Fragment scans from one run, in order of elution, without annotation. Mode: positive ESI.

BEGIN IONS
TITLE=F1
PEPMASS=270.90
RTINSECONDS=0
253.1369 999
154.9526 290
238.9855 194
210.7728 192
235.1333 178
248.1045 157
260.7087 116
242.2697 113
225.2444 99
146.9545 87
193.1017 86
94.8984 65
149.0329 61
226.2013 60
194.8916 60
207.1023 53
82.9741 51
174.9161 49
156.8990 37
160.9232 36
141.0256 35
145.0373 34
END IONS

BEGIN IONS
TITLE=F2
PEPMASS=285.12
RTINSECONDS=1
270.8170 999
267.0516 663
222.9446 592
252.9754 301
235.2240 206
270.0918 177
239.0957 147
266.2866 134
205.0974 110
211.2564 68
269.0340 62
186.9639 57
120.9674 57
124.9294 54
177.1315 46
END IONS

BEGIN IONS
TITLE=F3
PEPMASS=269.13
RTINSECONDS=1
251.0364 999
205.2123 765
241.1847 578
223.2678 382
236.9974 293
154.9010 274
94.9773 188
149.1382 163
135.1046 157
121.0033 128
233.0863 116
209.1219 115
236.1724 96
177.0645 93
211.2022 84
81.0120 74
96.9632 69
185.2266 63
127.1036 60
169.0976 54
123.0701 53
108.8905 49
END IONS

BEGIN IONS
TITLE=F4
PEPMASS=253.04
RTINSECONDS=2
229.7400 999
225.0961 353
195.2254 231
217.2458 202
197.0160 158
244.1056 113
165.1070 69
183.0866 61
173.1480 57
207.0798 39
199.0302 39
215.1862 39
END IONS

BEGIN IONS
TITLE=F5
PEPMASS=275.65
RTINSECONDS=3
252.9074 999
257.1315 743
258.1542 559
217.0364 329
105.9784 261
248.7621 259
239.1119 178
231.0416 157
200.8271 146
132.9277 131
247.1764 130
220.0585 129
244.1788 124
122.0795 114
149.1449 110
240.0663 91
159.1748 79
219.0862 76
175.1785 65
178.9715 64
237.1773 51
108.9629 34
END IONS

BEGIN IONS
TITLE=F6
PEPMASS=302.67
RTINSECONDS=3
285.0382 999
266.9169 494
209.0404 478
148.9326 374
279.8421 236
270.7743 183
108.8885 134
283.8491 131
234.0669 127
159.0181 114
207.8434 109
292.6805 100
271.8044 99
264.3027 91
246.1238 88
207.0034 82
220.8515 75
205.0448 73
253.2154 68
215.1107 65
229.1529 65
223.2543 54
END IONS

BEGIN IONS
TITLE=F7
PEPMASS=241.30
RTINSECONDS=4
223.1168 999
205.1531 750
171.2174 738
157.1483 499
199.1954 375
217.8758 348
181.0680 319
183.0299 261
148.9945 221
94.9433 142
199.8791 120
225.0755 115
120.8424 115
213.1046 109
214.9502 102
151.1596 93
123.1519 85
113.1341 76
200.7647 58
END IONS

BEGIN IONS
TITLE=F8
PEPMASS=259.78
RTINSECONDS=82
214.1572 999
236.8273 808
232.1501 736
259.7782 734
257.0296 672
241.7337 672
223.2679 619
241.1004 566
137.0153 438
175.0794 401
187.1389 396
230.8800 393
250.7564 392
221.8021 359
165.1120 351
225.0504 320
244.0314 245
206.7570 229
170.9436 219
151.0545 202
218.8138 185
236.0079 158
END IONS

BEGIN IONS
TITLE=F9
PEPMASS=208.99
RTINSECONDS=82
190.9550 999
200.0371 565
138.9988 476
203.9789 464
167.0258 401
181.1001 250
196.8808 206
185.2107 191
172.9606 189
186.1910 154
152.9966 153
123.9640 145
166.0821 134
206.8137 132
160.8175 124
148.1661 119
179.1551 118
128.9487 102
147.0114 90
193.1394 90
183.0715 85
92.9910 84
END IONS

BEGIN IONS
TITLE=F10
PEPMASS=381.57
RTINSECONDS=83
352.1012 999
363.2329 886
365.3016 698
341.0522 684
377.8901 573
359.6633 568
358.8479 480
353.8279 474
308.8091 441
369.4321 415
219.0996 410
342.2113 392
370.9679 386
249.7980 364
368.1119 334
373.9179 324
300.1988 317
367.1079 299
343.8339 291
338.2986 285
373.1667 281
301.1741 270
END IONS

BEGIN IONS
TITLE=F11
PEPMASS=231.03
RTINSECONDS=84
212.8710 999
203.0350 924
207.8456 320
130.0675 275
186.8942 274
168.9124 263
225.9951 252
172.0907 250
199.1590 225
174.9331 221
85.9427 179
185.1981 175
219.9120 158
186.1373 156
125.8940 127
136.9826 110
210.1135 107
83.9703 104
188.9944 90
194.9177 78
218.7709 75
211.0381 71
END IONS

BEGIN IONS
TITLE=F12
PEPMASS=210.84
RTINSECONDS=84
192.8986 999
155.0519 272
182.1361 219
162.8482 175
201.7898 166
181.1431 159
160.8483 146
202.7771 123
125.1481 113
204.8892 110
80.9797 107
143.1599 79
199.1677 75
150.9723 71
156.8925 70
205.8355 62
153.1908 60
208.9296 57
165.0713 51
207.0186 49
138.8900 47
95.0488 40
END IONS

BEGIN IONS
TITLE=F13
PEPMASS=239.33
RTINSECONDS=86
83.9234 999
221.0498 142
135.0788 52
207.1777 47
229.7905 32
END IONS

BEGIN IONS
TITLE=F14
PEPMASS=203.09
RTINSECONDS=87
157.0361 999
85.9540 864
174.8598 443
184.8998 345
131.9795 313
143.9529 252
191.0073 197
115.9338 197
59.9764 92
146.8786 68
142.8481 66
179.9191 52
172.1533 50
190.2378 47
129.0619 42
193.7782 36
186.0079 33
192.0270 31
200.0459 30
END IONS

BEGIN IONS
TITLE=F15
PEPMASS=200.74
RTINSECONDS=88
168.0079 999
183.9711 775
171.8127 718
182.0548 432
141.0121 370
190.9903 340
74.0381 272
182.9696 249
172.9006 227
154.0254 195
168.8293 145
85.8773 114
195.8146 113
157.1906 109
158.0425 99
192.0687 96
113.9306 96
87.0319 83
121.0277 82
177.9777 81
105.0000 80
159.1732 75
END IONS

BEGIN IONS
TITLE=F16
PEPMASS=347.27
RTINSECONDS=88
288.1537 999
314.0635 281
317.0952 239
244.1174 148
332.0995 113
270.0844 101
279.1167 87
289.1846 77
269.1501 66
257.1615 49
315.0761 43
255.1471 33
END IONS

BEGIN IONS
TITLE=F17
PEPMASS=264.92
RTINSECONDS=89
247.0536 999
218.8495 381
189.0171 256
240.8137 235
252.8386 202
259.2219 200
166.1254 154
236.9738 125
232.9728 124
205.0962 102
256.2116 96
201.1170 87
249.1584 86
184.0989 83
159.0528 51
250.1703 48
119.9485 48
203.9661 42
222.8646 39
174.1301 38
257.2267 36
115.9753 34
END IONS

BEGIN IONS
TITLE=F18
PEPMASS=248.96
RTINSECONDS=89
225.7744 999
243.0932 234
189.0381 114
END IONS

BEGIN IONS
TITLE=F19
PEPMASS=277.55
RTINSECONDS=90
248.9430 999
216.9804 984
245.0124 908
259.1792 509
253.7531 451
267.9790 386
271.7321 327
268.8498 271
217.9827 250
249.8702 248
255.2131 225
248.2230 197
160.0901 147
246.1353 145
231.2503 140
260.0468 127
235.8515 123
238.7492 111
269.8142 106
200.9614 105
247.2497 104
270.9289 91
END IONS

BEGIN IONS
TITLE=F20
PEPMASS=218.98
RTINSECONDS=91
124.8871 999
195.8591 528
142.0135 347
213.0571 198
176.9525 149
128.8626 96
154.9641 94
176.2185 91
208.9254 90
158.9735 81
201.0506 72
191.0449 51
194.7683 45
88.0513 39
116.1374 33
83.9677 32
END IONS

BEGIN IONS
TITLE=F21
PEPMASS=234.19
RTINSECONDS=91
216.1243 999
210.7549 507
225.8538 494
174.1267 491
172.1201 466
219.8654 399
228.8236 397
217.0785 371
188.0619 361
223.1387 347
227.9068 226
190.0380 208
127.9529 207
202.0792 145
203.0658 133
85.9470 127
175.1254 126
230.7798 124
188.9914 117
129.0245 109
194.0301 105
183.8840 101
END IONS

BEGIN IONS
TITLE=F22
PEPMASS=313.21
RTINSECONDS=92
254.1520 999
289.7630 308
307.2697 259
298.0649 133
242.1234 132
225.1045 67
136.9720 54
236.8850 49
306.3187 48
156.1271 35
219.0218 31
END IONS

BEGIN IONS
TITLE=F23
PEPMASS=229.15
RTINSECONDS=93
116.0378 999
135.0288 839
210.8060 379
152.8365 373
201.0667 366
205.9585 233
214.7495 185
217.0502 157
220.0325 142
86.0591 122
142.0123 122
192.9916 120
183.1449 107
223.0990 98
143.0025 92
190.8610 70
226.0468 56
221.1592 45
197.1645 44
212.2355 42
152.1262 41
199.2362 41
END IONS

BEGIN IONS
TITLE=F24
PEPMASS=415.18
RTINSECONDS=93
382.9857 999
364.8468 655
364.1837 216
396.4473 188
347.0146 177
379.0163 118
400.2888 85
287.0690 78
397.3011 72
384.8042 55
330.2486 49
356.2482 46
274.7645 44
395.4706 38
394.3267 35
331.0421 33
366.9421 30
244.8311 30
409.2387 30
END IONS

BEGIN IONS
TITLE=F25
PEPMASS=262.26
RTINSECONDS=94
238.7570 999
243.8705 684
247.8268 491
229.8208 155
148.0250 151
149.0781 149
253.2612 148
233.9041 114
255.8654 87
255.0899 75
246.9319 74
245.8618 69
254.1547 64
180.9953 64
225.9612 63
258.8864 63
244.9736 63
241.8517 47
189.0913 46
85.9555 43
213.8510 40
190.0484 39
END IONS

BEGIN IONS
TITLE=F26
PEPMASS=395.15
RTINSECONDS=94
366.8018 999
288.8947 968
365.8949 465
228.9444 316
376.8920 294
388.7047 216
258.7295 182
371.4540 168
389.4587 163
349.1489 158
334.7002 135
233.0360 125
276.6991 118
288.2717 106
301.1197 105
372.3625 94
359.1540 78
286.8972 73
373.1532 72
245.1949 68
231.1875 67
363.1824 66
END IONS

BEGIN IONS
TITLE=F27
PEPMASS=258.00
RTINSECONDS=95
233.8779 999
229.9929 234
240.2587 213
214.1115 190
251.7707 128
248.9415 125
251.1003 72
226.1936 66
197.9463 62
129.1664 60
243.7711 58
222.1315 57
241.2283 55
243.1392 47
177.1456 41
121.9613 38
187.0098 35
232.0470 35
231.0246 34
159.1657 31
216.9130 31
199.0764 30
END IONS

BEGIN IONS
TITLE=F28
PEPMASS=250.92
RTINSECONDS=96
227.7691 999
222.9083 441
233.0415 340
191.1227 278
164.9180 115
227.0706 108
205.1393 75
232.0964 71
218.1248 50
188.9548 37
219.1393 35
221.2066 33
END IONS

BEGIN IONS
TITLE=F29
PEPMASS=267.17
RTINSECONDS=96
235.0068 999
248.8607 628
251.9572 254
208.8184 83
255.0690 56
257.7888 53
251.0083 45
263.7619 41
230.9876 37
224.8041 32
221.0123 30
END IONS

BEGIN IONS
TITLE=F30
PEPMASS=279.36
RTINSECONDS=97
165.9743 999
218.7437 555
215.1769 316
247.0201 282
264.7945 233
261.1714 230
202.8862 147
269.9261 116
251.1513 113
219.7822 108
265.9036 94
180.0996 80
188.9517 79
268.2696 78
260.2911 63
262.1863 62
136.0645 59
234.0776 57
274.7649 52
267.0232 48
270.7764 46
201.0065 46
END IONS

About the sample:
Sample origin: Okeania plumata
MS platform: LTQ Advantage Max spectrometer
Material: cyanobacteria
Method: LTQ Advantage Max
Title: Cyanobacteria, Okeania plumata
